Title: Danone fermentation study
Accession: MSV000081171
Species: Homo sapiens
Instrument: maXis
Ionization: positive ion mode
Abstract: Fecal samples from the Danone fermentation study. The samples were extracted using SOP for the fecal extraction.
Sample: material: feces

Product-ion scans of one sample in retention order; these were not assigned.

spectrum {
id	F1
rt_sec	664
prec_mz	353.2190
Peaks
(83.063 54)
(124.085 122)
(136.932 54)
(148.090 246)
(149.089 65)
(181.971 40)
(188.117 39)
(189.118 65)
(208.915 52)
(208.946 67)
(213.074 45)
(230.137 999)
(231.141 277)
(253.988 40)
(276.836 39)
(286.838 65)
(288.893 57)
(289.341 65)
(289.837 57)
(296.177 55)
(328.356 54)
(353.223 64)
}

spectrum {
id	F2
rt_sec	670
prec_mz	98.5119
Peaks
(85.885 26)
(86.003 26)
(87.003 999)
(88.006 79)
(88.998 24)
(90.947 101)
(94.014 31)
(95.011 73)
(96.010 879)
(97.010 169)
}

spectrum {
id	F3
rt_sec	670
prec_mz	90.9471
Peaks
(79.000 150)
(79.023 101)
(87.003 807)
(88.005 999)
(88.024 160)
(89.002 254)
(90.947 194)
}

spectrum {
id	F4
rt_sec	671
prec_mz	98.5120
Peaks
(78.000 31)
(78.997 22)
(86.007 97)
(87.004 756)
(87.053 79)
(88.005 57)
(90.948 84)
(93.088 40)
(94.013 21)
(96.010 999)
(97.009 154)
}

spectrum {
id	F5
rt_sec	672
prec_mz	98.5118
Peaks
(80.974 62)
(86.004 36)
(87.004 999)
(88.002 84)
(90.948 99)
(96.009 674)
(96.990 23)
(97.009 70)
}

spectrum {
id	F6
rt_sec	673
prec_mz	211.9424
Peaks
(102.975 86)
(105.033 479)
(131.928 117)
(140.997 55)
(143.997 117)
(147.022 68)
(149.060 323)
(149.942 62)
(150.061 78)
(169.921 62)
(170.917 213)
(171.911 70)
(179.000 65)
(180.909 62)
(184.929 70)
(188.925 572)
(190.925 117)
(192.919 65)
(193.930 375)
(206.932 143)
(208.943 65)
(211.940 999)
}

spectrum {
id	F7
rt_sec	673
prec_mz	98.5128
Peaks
(77.999 134)
(80.973 22)
(86.007 116)
(87.004 999)
(88.004 82)
(90.945 68)
(95.012 84)
(96.010 886)
(97.009 131)
}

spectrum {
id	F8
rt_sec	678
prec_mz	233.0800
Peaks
(77.038 102)
(105.033 185)
(131.971 131)
(148.964 89)
(168.972 121)
(178.999 118)
(180.910 121)
(188.925 246)
(189.925 99)
(192.929 99)
(199.000 89)
(206.934 118)
(209.064 156)
(209.942 271)
(210.942 147)
(211.939 999)
(216.958 102)
(227.974 99)
(229.907 105)
(229.943 144)
(230.895 105)
(233.078 680)
}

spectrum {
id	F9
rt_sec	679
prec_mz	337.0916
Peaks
(98.984 344)
(242.868 119)
(248.900 94)
(250.886 119)
(253.017 82)
(256.887 89)
(256.940 98)
(262.878 129)
(275.879 178)
(277.878 80)
(294.823 105)
(305.867 124)
(312.836 498)
(313.854 108)
(314.829 136)
(314.877 189)
(322.830 80)
(327.846 80)
(330.848 999)
(332.844 145)
(334.850 96)
(335.211 91)
}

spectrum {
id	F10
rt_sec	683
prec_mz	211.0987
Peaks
(99.086 46)
(105.032 212)
(123.041 61)
(124.081 40)
(135.084 57)
(149.060 999)
(150.043 36)
(150.066 263)
(152.901 32)
(168.916 37)
(175.919 57)
(179.003 44)
(184.995 32)
(186.006 37)
(188.923 173)
(193.929 85)
(195.092 29)
(195.125 37)
(200.939 43)
(201.931 58)
(204.981 30)
(209.130 39)
}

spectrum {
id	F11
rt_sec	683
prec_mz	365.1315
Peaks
(111.114 38)
(137.089 47)
(190.929 38)
(195.012 60)
(238.030 42)
(242.895 45)
(243.107 62)
(279.909 38)
(280.846 53)
(283.844 38)
(285.896 115)
(293.856 55)
(299.046 38)
(300.990 80)
(322.145 50)
(323.863 50)
(331.410 47)
(341.881 38)
(342.864 63)
(347.304 57)
(348.324 42)
(365.136 999)
}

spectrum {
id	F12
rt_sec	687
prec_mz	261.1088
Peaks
(154.931 52)
(155.977 90)
(158.963 47)
(172.954 55)
(188.970 57)
(209.944 52)
(211.939 74)
(211.988 57)
(212.933 76)
(213.981 57)
(214.929 45)
(230.904 57)
(238.870 52)
(239.998 55)
(242.906 43)
(261.110 999)
}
